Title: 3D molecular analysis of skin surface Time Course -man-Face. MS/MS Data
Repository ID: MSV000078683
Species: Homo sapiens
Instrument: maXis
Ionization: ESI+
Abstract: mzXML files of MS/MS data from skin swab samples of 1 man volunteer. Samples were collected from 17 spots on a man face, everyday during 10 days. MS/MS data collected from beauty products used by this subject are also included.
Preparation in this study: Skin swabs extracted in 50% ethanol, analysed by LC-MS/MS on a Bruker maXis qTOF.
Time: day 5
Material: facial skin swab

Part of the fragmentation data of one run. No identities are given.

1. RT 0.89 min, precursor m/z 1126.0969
       m/e  rel. int.
   107.972         31
   144.081         33
   164.914         26
   188.069         86
   205.100         57
   205.136         47
   597.363         25
   656.228         28
   765.652         27
   775.874         35
   803.734         24
   922.008        100
   922.973         30
   944.576         26

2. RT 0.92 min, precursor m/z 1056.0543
       m/e  rel. int.
   132.111         35
   134.077         24
   138.093         27
   367.713         20
   606.323         28
   718.036         21
   894.321         22
   906.019         20
   921.976         30
   922.055         23
   943.987        100
   944.986         23
   945.977         24
  1039.777         21

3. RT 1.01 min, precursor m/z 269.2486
       m/e  rel. int.
   109.096         32
   109.110         54
   120.080         31
   151.041         31
   179.946         35
   209.071         26
   229.110         28
   229.214        100
   230.964         38
   243.224         29
   249.151         33
   251.232         39
   267.129         32
   267.156         29

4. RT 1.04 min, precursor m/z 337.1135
       m/e  rel. int.
   132.059        100
   136.924         75
   164.914         56
   222.988         69
   241.075         67
   285.266         94
   285.290         29
   289.829         94
   313.151         65

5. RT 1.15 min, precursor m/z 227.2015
       m/e  rel. int.
   118.088         77
   123.077         62
   136.120         63
   151.010         59
   153.089         73
   153.145         80
   167.146         92
   171.181         59
   185.979         59
   189.105         76
   209.051         66
   209.186         76
   213.076         73
   225.114        100

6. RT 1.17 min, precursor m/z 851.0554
       m/e  rel. int.
   126.848         44
   159.088         41
   236.964         67
   319.928         44
   370.983         56
   440.980         41
   454.923         41
   543.973         50
   567.954         51
   593.434         49
   675.974         53
   790.993         51
   808.008        100
   848.151         46

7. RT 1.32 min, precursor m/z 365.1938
       m/e  rel. int.
   188.088        100
   284.131         65
   295.183         84
   300.873         69
   307.241         94
   314.194         63
   319.156         65
   320.021         84
   323.158         69
   339.089         86
   342.171         47
   347.155         59
   347.222         69
   363.219         82

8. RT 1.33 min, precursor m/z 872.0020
       m/e  rel. int.
   279.913        100
   369.100         62
   385.244         79
   387.157         81
   455.003         81
   455.305         76
   494.311         79
   499.181         95
   549.051         74
   598.988         74
   697.419         95
   773.852         62
   829.960         83
   871.999         62

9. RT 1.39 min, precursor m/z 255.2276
       m/e  rel. int.
    90.916         37
   107.088         46
   153.128         44
   163.150         43
   195.090         33
   195.172         36
   196.115         33
   209.195         42
   215.015         34
   216.937         43
   219.210         64
   237.123         33
   237.219        100
   239.135         46

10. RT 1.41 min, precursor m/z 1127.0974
       m/e  rel. int.
   135.007         60
   144.081         34
   146.060         42
   188.068         72
   189.074         61
   190.064         36
   192.810         32
   205.098        100
   206.100         56
   789.990         45
   822.393         35
   863.112         45
   887.780         43
   922.052         33

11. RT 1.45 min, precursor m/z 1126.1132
       m/e  rel. int.
    88.891         36
   146.064         34
   188.074         64
   189.068         77
   205.094        100
   209.083         36
   506.903         42
   726.610         44
   810.213         35
   872.005         32
   922.005         90
   923.005         46
   943.997         43
   979.957         34

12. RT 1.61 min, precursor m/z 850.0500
       m/e  rel. int.
   175.982         32
   236.955         45
   239.129         36
   299.184         42
   306.851         34
   436.948         38
   471.971         31
   563.969         37
   572.912         45
   653.952         37
   692.540         38
   807.997         59
   808.057         43
   850.057        100

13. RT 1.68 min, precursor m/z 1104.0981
       m/e  rel. int.
   183.097        100
   185.090         22
   187.053         39
   187.072         46
   362.958         30
   499.190         24
   512.552         31
   649.070         47
   675.048         22
   821.019         21
   824.924         29
   865.793         25
   880.241         43
   944.015         22

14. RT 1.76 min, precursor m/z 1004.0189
       m/e  rel. int.
   177.050         25
   362.928         38
   419.002         30
   453.095         29
   545.025         37
   606.676         19
   628.362         31
   754.558         30
   810.480         41
   867.369         22
   928.297         17
   943.996        100
   945.009         20
   945.044         23

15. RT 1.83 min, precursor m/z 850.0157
       m/e  rel. int.
   211.898         31
   242.114         37
   413.248         42
   436.956         27
   441.983         52
   463.166         30
   589.973         29
   655.987         34
   675.988         43
   676.983         44
   696.027         29
   806.394         28
   807.990        100
   808.469         32

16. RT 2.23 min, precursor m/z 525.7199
       m/e  rel. int.
   172.096         65
   190.798         64
   219.097         62
   221.075         83
   236.042         90
   241.143         57
   265.158         73
   281.139         64
   295.313        100
   340.145         73
   388.842         62
   423.208         65
   509.843         90
   523.300         57

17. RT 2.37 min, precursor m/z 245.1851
       m/e  rel. int.
   135.053         51
   143.130         28
   145.058         30
   197.136         45
   199.177         26
   203.032         42
   207.139         33
   225.049         30
   226.188         26
   230.102         26
   243.092         37
   243.122         90
   243.230         37
   245.188        100

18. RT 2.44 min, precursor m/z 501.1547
       m/e  rel. int.
   243.128         10
   261.200         10
   261.773          9
   283.142          9
   362.071          8
   368.691          9
   405.048          9
   427.201          8
   473.741         10
   482.554         11
   498.150         14
   499.084          8
   499.199          9
   501.160        100

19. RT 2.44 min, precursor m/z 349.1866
       m/e  rel. int.
    95.017         56
   120.080         57
   123.042         44
   125.058         41
   133.106         44
   136.082         45
   154.056         54
   169.099         63
   182.075         42
   185.083        100
   187.140         48
   254.193         56
   269.117         49
   333.109         41

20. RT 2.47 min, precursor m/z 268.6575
       m/e  rel. int.
    93.079         46
   123.121         58
   135.051         46
   140.077         63
   149.127        100
   153.073         46
   176.799         58
   186.147         58
   211.114         46
   228.039         46
   238.151         71
   243.236         46
   249.120         52
   267.126         49

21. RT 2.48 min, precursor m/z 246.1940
       m/e  rel. int.
   105.071         92
   134.942         50
   135.049        100
   140.084         92
   151.071         74
   166.082         62
   181.085         56
   199.137         68
   207.004         86
   207.056         86
   227.036         98
   228.114         64
   229.158         82
   244.141         68

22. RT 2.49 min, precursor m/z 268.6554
       m/e  rel. int.
    96.042         61
   110.064         57
   129.097         55
   137.096         65
   165.964         83
   179.780         68
   198.971         65
   211.209         64
   229.011         74
   240.140         57
   249.192         55
   254.250         57
   266.128         70
   267.121        100

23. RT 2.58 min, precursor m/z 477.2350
       m/e  rel. int.
   156.097         40
   188.058         44
   205.053         37
   229.162         39
   265.145         35
   267.152         44
   274.053         43
   280.126         43
   309.163         43
   399.126         42
   459.272         37
   475.215         35
   475.288         38
   477.229        100

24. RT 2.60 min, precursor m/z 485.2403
       m/e  rel. int.
   170.915         24
   181.048         23
   225.127         24
   265.145         22
   267.125         30
   267.155         31
   323.223         24
   325.094         31
   350.669         26
   376.204         24
   474.573         40
   480.244         37
   482.249         29
   483.188        100

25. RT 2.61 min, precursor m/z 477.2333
       m/e  rel. int.
   120.152         12
   174.935         12
   203.134         13
   283.169         11
   330.162         16
   363.208         11
   369.264         12
   415.112         16
   422.071         11
   424.208         13
   435.211         12
   435.917         11
   474.235         12
   477.232        100

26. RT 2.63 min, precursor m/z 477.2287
       m/e  rel. int.
   129.100         15
   200.138         14
   247.135         16
   264.154         15
   376.852         17
   398.954         18
   422.165         15
   459.690         15
   461.291         16
   462.275         15
   465.730         16
   470.273         16
   474.876         15
   477.232        100

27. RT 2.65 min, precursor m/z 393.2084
       m/e  rel. int.
   182.089          6
   189.031          6
   205.087          5
   220.126          5
   251.084          6
   268.083          5
   273.306          6
   281.110          6
   295.135          5
   317.083          7
   329.188          6
   365.937          7
   373.210          6
   393.209        100

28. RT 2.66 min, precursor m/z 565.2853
       m/e  rel. int.
   179.077         49
   187.001         55
   249.132         62
   267.146         66
   307.185         69
   331.186         49
   398.275         52
   403.136         54
   500.472         53
   511.269         66
   513.927         51
   514.243         55
   562.635         58
   565.282        100

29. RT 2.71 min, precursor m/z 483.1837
       m/e  rel. int.
   120.082         46
   149.025         40
   181.045         34
   201.015         40
   235.102         36
   288.198         42
   424.245         43
   441.219         38
   444.855         39
   455.254         57
   460.270         40
   477.256         39
   481.261        100
   483.182         64

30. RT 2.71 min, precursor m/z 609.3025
       m/e  rel. int.
   101.069         27
   227.123         31
   237.090         25
   246.182         29
   359.123         26
   381.188         25
   465.786         25
   509.470         29
   568.898         33
   594.361         26
   601.778         27
   606.651         31
   607.303         23
   609.300        100
